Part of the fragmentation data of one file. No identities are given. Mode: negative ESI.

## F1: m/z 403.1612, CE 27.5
strong (>30%): 59.013 71.013 89.023 101.023 179.107 223.097
medium (5-30%): 61.987 85.028 99.044 113.023 119.034 161.045 179.056 241.144

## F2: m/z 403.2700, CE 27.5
strong (>30%): 59.012 61.987
medium (5-30%): 69.988
weak (<5%): 69.010 69.985 269.212 288.184

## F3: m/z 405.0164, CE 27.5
strong (>30%): 111.008 126.988 168.999 191.019 196.994
medium (5-30%): 85.028 87.008 96.959 125.008 127.990 167.020 195.015 282.996 301.006

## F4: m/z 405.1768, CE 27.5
strong (>30%): 59.013 183.102
medium (5-30%): 71.012 89.023 101.023 113.023 119.034 139.112
weak (<5%): 57.033 69.033 85.028 143.107 161.045 225.114

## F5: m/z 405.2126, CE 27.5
strong (>30%): 59.012 71.013 89.023 101.023 225.149
medium (5-30%): 71.049 85.028 99.044 113.023 119.034 143.034 179.055 226.152 405.212

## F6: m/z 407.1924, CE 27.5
strong (>30%): 59.012
medium (5-30%): 71.012 75.007 85.028 89.023 101.023 113.023 161.045 165.091 347.172 365.182
weak (<5%): 61.987 73.028 119.034

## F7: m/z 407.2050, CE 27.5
strong (>30%): 59.013 71.013 278.114 307.192 329.175
medium (5-30%): 121.029 127.076 197.119 207.099 209.118 221.078 260.103 325.200 347.181

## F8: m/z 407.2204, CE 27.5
strong (>30%): 78.958 152.995 171.006
medium (5-30%): 96.968
weak (<5%): 407.220

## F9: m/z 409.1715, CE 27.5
strong (>30%): 59.012 71.013 85.028 89.023 101.023 113.023 119.034 161.045 179.055
medium (5-30%): 73.028 87.008 143.033 221.066 409.170

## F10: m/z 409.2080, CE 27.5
strong (>30%): 59.012 71.013
medium (5-30%): 57.033 73.028 85.028 89.023 99.044 101.023 113.023 119.034 125.023 161.044 349.185
weak (<5%): 409.214

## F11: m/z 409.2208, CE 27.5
strong (>30%): 85.028 97.028 171.102 193.084 327.217 349.198
medium (5-30%): 59.012 69.033 137.096 152.995 222.087 233.115 294.108 331.176

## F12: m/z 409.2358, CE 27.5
strong (>30%): 78.958 152.995
medium (5-30%): 409.236
weak (<5%): 96.968 171.005 255.232

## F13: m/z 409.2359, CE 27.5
strong (>30%): 78.958 152.995
medium (5-30%): 96.968 409.236
weak (<5%): 171.005

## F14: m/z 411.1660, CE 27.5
strong (>30%): 59.013
weak (<5%): 71.012 101.023 249.149

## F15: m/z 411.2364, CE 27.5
strong (>30%): 193.084 233.116 329.233 351.215
medium (5-30%): 59.013 139.112 165.128 171.102 211.133 221.116 229.144 249.113 251.126 352.221

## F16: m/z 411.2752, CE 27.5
strong (>30%): 59.013 152.995
medium (5-30%): 78.958 153.998 154.999 341.297
weak (<5%): 81.877

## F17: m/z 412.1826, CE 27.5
strong (>30%): 61.987
medium (5-30%): 59.012 71.012
weak (<5%): 73.028 85.028 89.023 101.023 113.023

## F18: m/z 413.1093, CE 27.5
strong (>30%): 150.031 165.055 209.045
medium (5-30%): 121.028 149.024 151.035 194.022 413.108
weak (<5%): 59.013 108.021 109.029 152.011 153.018 166.058

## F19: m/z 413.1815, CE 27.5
strong (>30%): 59.012
medium (5-30%): 149.096
weak (<5%): 150.100

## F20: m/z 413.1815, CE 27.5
strong (>30%): 59.013
medium (5-30%): 71.012 85.028 93.033 137.023
weak (<5%): 73.028 89.023 101.023 161.044 328.145

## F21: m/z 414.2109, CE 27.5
strong (>30%): 61.987
medium (5-30%): 414.209
weak (<5%): 59.012 329.231

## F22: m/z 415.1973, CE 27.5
strong (>30%): 59.013

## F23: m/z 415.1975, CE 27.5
strong (>30%): 59.013
medium (5-30%): 69.918 101.023
weak (<5%): 71.013 73.028 85.028 89.023 113.023 185.071

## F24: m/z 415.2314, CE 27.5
strong (>30%): 77.005 337.217
medium (5-30%): 74.990 338.221 415.230
weak (<5%): 59.012 163.112 187.112

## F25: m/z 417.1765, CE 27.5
strong (>30%): 59.013
medium (5-30%): 71.013 73.028 85.028 89.023 101.023 119.034
weak (<5%): 83.013 98.873 99.044 113.023 124.065 151.003 193.123

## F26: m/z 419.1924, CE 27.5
strong (>30%): 59.013 197.118
medium (5-30%): 71.012 101.023 113.023 419.191
weak (<5%): 71.049 73.028 85.028 89.023 119.033 198.120 239.129 271.144

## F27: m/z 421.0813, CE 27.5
strong (>30%): 80.964 421.081
medium (5-30%): 59.013 71.013 78.985 79.956 94.980 101.023 121.028 122.975 152.985 164.986 167.071 225.007

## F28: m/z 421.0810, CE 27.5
strong (>30%): 80.964 421.081
medium (5-30%): 71.013 78.985 79.956 94.980 121.029 148.991 152.986 164.986 225.007 299.045
weak (<5%): 101.023 134.975

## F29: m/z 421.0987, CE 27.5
strong (>30%): 59.013 71.012 85.029 109.028 113.023 137.023 153.018 249.061 267.071
medium (5-30%): 61.987 75.007 89.023 93.033 108.021

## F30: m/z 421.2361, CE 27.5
strong (>30%): 78.958 110.984 185.021
medium (5-30%): 59.013 80.964 152.995 253.217
weak (<5%): 68.909 69.046 71.007 90.943 238.883 276.939 339.198

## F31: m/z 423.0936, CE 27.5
strong (>30%): 69.033 185.008
medium (5-30%): 59.013 97.028 99.008 141.018
weak (<5%): 55.018 70.037 71.012 72.992 95.013 237.076 423.095

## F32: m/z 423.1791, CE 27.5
strong (>30%): 59.012 423.179
medium (5-30%): 71.012 72.926 99.964 101.024 166.028 247.741 261.283 387.201

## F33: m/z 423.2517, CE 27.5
strong (>30%): 255.233
medium (5-30%): 78.958 110.984 152.995 167.011 256.236 423.252
weak (<5%): 185.021

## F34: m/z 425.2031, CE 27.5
strong (>30%): 59.013 75.008
medium (5-30%): 71.013 73.028 101.024 113.024 161.045 166.887 365.182

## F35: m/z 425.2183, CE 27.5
strong (>30%): 59.013 291.197 309.207
medium (5-30%): 61.987 71.012 165.128 247.206 292.199 310.211
weak (<5%): 72.992 140.109 163.112 179.144 309.243

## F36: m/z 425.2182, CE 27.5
strong (>30%): 71.013 291.197 309.207
medium (5-30%): 72.992 115.003 247.207 292.200 310.211 407.207
weak (<5%): 59.012 125.096 165.128 223.133 425.217

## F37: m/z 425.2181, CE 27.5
strong (>30%): 309.207
medium (5-30%): 71.012 72.992 291.196 310.210
weak (<5%): 59.012 115.003 133.013 153.127 181.122 197.117 247.206 273.186 292.201

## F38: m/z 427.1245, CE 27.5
strong (>30%): 59.013 149.023 164.047 208.037 223.061
medium (5-30%): 71.012 121.028 152.010 163.039 179.070 193.013 193.049 224.064 427.120

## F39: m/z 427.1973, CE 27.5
strong (>30%): 59.013
medium (5-30%): 71.013 73.028 101.023 163.112 181.123 190.099 205.123
weak (<5%): 83.013 85.028 89.023 113.023 187.112 189.128

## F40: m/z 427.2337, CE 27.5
strong (>30%): 311.223
medium (5-30%): 59.012 71.013 72.992 293.213 312.226
weak (<5%): 67.879 95.936 104.036 153.129 181.123 231.995 268.237 354.275

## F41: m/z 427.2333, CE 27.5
strong (>30%): 311.223
medium (5-30%): 61.987 71.013 72.992 115.003 293.212 312.225
weak (<5%): 59.012 125.096 133.014 141.091

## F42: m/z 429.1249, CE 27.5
strong (>30%): 87.007
weak (<5%): 59.013 71.013 96.959 341.109 386.758

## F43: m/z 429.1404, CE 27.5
strong (>30%): 59.013 108.021 109.029 152.011 164.083 429.140
medium (5-30%): 57.033 71.013 85.028 99.044 101.023 123.044 131.070 153.018

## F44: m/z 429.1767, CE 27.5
strong (>30%): 59.013 71.013 89.023 205.123 249.113
medium (5-30%): 85.028 101.023 113.023 119.034 161.045 161.132 179.055 429.176
weak (<5%): 99.044

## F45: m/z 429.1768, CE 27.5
strong (>30%): 59.013 71.013 89.023 205.123 249.113 429.175
medium (5-30%): 85.028 101.023 113.023 119.034 161.045 161.133 225.149 387.203

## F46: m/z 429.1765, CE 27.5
strong (>30%): 59.013 71.013
medium (5-30%): 85.028 89.023 101.023 113.023 119.034 161.132 181.122 205.123 249.113 387.201
weak (<5%): 57.033 361.187

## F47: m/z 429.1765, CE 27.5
strong (>30%): 59.013 135.044 164.083 165.091 179.034
medium (5-30%): 71.013 101.023 115.002 133.013 133.028 149.060 151.076 177.018 179.070

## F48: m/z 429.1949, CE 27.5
strong (>30%): 115.920
medium (5-30%): 99.925 116.920 172.954
weak (<5%): 100.932 116.928 429.196

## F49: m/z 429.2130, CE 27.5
strong (>30%): 59.013 387.202
medium (5-30%): 71.013 73.028 85.028 89.023 101.023 113.023 119.034 161.045 225.149 369.192
weak (<5%): 83.013 137.096

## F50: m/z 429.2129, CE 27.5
strong (>30%): 59.013
medium (5-30%): 71.013 73.028 89.023 101.023 113.023 225.149 387.203
weak (<5%): 83.012 85.028 119.034 135.044 161.045 369.192

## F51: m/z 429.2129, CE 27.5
strong (>30%): 59.013
medium (5-30%): 71.013 115.003 133.013
weak (<5%): 89.023 101.023 119.034 249.113

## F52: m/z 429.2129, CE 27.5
strong (>30%): 59.013
medium (5-30%): 71.013 115.003 133.013
weak (<5%): 89.023 101.023 119.034 249.113

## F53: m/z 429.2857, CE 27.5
strong (>30%): 59.013
medium (5-30%): 295.227
weak (<5%): 61.987 71.012 152.995

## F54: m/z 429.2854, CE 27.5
strong (>30%): 59.012
medium (5-30%): 78.958 152.995 295.228
weak (<5%): 61.987 65.004 89.023 115.841 169.089

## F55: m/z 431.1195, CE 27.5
strong (>30%): 57.033 99.044 125.023
medium (5-30%): 59.013 71.013 89.023 97.028 101.023 138.055 161.045
weak (<5%): 69.033 85.029 113.023 227.092

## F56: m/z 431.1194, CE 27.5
strong (>30%): 108.021 152.011 153.018 431.118
medium (5-30%): 59.012 71.013 85.028 89.023 101.023 109.028 113.023 161.045 315.071 387.093

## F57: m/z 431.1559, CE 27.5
strong (>30%): 59.013 71.013 168.005
medium (5-30%): 73.028 85.028 89.023 101.023 113.023 124.016 125.023 134.036 149.059 149.995 311.114

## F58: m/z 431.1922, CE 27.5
strong (>30%): 59.013 71.013 251.129
medium (5-30%): 85.028 89.023 99.044 101.023 113.023 119.034 207.138 252.132 431.191
weak (<5%): 179.056 189.127

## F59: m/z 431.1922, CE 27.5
strong (>30%): 59.013 251.129 431.191
medium (5-30%): 71.013 89.023 99.044 101.023 113.023 119.034 207.139 252.132
weak (<5%): 85.028 189.128 208.142

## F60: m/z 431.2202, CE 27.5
strong (>30%): 78.958 152.995
medium (5-30%): 96.968 431.220
weak (<5%): 150.979 171.006

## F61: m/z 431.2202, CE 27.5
strong (>30%): 78.958 152.995
medium (5-30%): 96.968 431.220
weak (<5%): 171.006

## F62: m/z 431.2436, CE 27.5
strong (>30%): 145.029
medium (5-30%): 59.013 117.033 119.049 146.032 163.039 285.208 431.244
weak (<5%): 78.958 152.995 164.043

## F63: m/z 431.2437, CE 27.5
strong (>30%): 145.029
medium (5-30%): 59.013 117.034 119.049 163.039 285.207 431.244
weak (<5%): 146.032

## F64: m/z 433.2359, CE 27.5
strong (>30%): 78.958 152.995
medium (5-30%): 433.236
weak (<5%): 96.968 171.006

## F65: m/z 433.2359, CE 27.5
strong (>30%): 78.958 152.995
medium (5-30%): 96.968 433.236
weak (<5%): 171.006

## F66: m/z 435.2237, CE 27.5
strong (>30%): 59.013
weak (<5%): 71.012 96.959 101.024 302.032 435.226

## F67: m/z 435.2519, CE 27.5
strong (>30%): 78.958 152.995
medium (5-30%): 96.968 435.252
weak (<5%): 171.006

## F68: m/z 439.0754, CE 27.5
strong (>30%): 96.959 96.968
medium (5-30%): 78.958

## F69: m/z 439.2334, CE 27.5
strong (>30%): 59.012
weak (<5%): 71.012 111.008

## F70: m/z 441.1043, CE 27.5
strong (>30%): 134.036 178.027 193.050
medium (5-30%): 59.012 61.987 69.973 108.021 121.029 131.082 137.024 149.060 152.011 397.114 423.155

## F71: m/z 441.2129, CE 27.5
strong (>30%): 59.013 71.012 441.213
medium (5-30%): 73.028 83.013 89.023 101.023 113.024 161.045 175.148 245.175
weak (<5%): 85.028 119.034 219.139

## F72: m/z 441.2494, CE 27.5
strong (>30%): 59.013
medium (5-30%): 61.987 71.013
weak (<5%): 73.028 85.028 101.023 113.023 143.990 161.045 400.160

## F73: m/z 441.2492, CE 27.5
strong (>30%): 59.013
weak (<5%): 71.013 89.023 101.023 113.024

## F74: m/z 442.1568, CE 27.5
strong (>30%): 59.013 61.987
medium (5-30%): 57.033 71.012 85.028 89.023 99.044 101.023 108.021 111.008 119.049 125.023 137.024 152.011

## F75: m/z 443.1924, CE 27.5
strong (>30%): 59.013 71.013 89.023 101.023 119.034 149.045 443.191
medium (5-30%): 73.028 85.028 99.007 113.023 131.034 161.044 179.056

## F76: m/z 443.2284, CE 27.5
strong (>30%): 171.102 327.217
medium (5-30%): 59.012 61.987 71.013 72.992 85.028 115.003 328.221
weak (<5%): 57.033 69.033 137.096 425.219 443.228

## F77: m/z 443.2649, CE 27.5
strong (>30%): 59.013 309.208
medium (5-30%): 61.987 291.196
weak (<5%): 192.071 196.939 216.190 266.176 277.000 310.211

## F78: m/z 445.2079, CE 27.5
strong (>30%): 59.013
weak (<5%): 71.012 73.028 89.023 101.023 113.023

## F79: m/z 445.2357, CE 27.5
strong (>30%): 277.217
medium (5-30%): 59.013 78.958 110.984 167.011 278.221 445.236
weak (<5%): 71.012 185.021

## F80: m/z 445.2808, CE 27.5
strong (>30%): 59.013
medium (5-30%): 61.987 71.012 78.958 89.023 96.959 121.029 152.995 205.122 293.213 311.223
weak (<5%): 151.148 340.386

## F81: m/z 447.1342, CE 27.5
strong (>30%): 78.958 447.134
medium (5-30%): 149.000
weak (<5%): 62.963 96.969 158.925 179.011 205.159 417.128 431.103

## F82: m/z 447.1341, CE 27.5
strong (>30%): 78.958 447.134
medium (5-30%): 149.000
weak (<5%): 59.012 62.963 96.969 152.995 158.924 179.011 205.159 417.124 431.101

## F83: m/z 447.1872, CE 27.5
strong (>30%): 59.012 403.197
medium (5-30%): 70.883 71.013 73.028 83.013 85.028 89.023 101.023 113.024 343.176 361.186 362.193 404.199

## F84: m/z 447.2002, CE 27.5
strong (>30%): 59.013 71.013 72.992 78.958 115.003 133.013 152.995 261.110 262.118 331.189 447.200
medium (5-30%): 61.987 97.028 429.188

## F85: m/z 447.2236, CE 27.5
strong (>30%): 59.013 71.013 73.028 85.028 101.023 113.023 161.045 315.181
medium (5-30%): 83.012 89.023 99.008 159.029 211.133 447.223

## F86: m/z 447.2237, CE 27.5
strong (>30%): 59.013 387.203
medium (5-30%): 61.987 71.013 73.028 83.013 85.028 89.023 101.023 113.023 119.034 161.045 225.149 388.206

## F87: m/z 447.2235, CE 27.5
strong (>30%): 59.013 71.013 73.028 85.028 101.023 113.023 161.045 315.181 447.223
medium (5-30%): 55.018 83.013 89.023 99.008 159.029

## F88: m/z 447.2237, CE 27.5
strong (>30%): 59.013 71.013 101.023 161.045 225.149 387.202
medium (5-30%): 61.987 73.028 83.012 85.028 89.023 99.008 113.023 388.207

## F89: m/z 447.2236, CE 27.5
strong (>30%): 59.013
medium (5-30%): 71.013 73.028 101.023
weak (<5%): 85.028 89.023 113.023 119.034

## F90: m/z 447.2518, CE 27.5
strong (>30%): 279.233
medium (5-30%): 78.958 280.236 447.252
weak (<5%): 110.984 167.011 185.021

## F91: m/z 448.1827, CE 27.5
strong (>30%): 61.987
medium (5-30%): 59.013
weak (<5%): 71.013 89.023 269.139

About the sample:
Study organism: Opuntia dillenii
MS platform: Q Exactive
Project: Reference metabolome of Opuntia dillenii, several tissues, redundant spectra removed
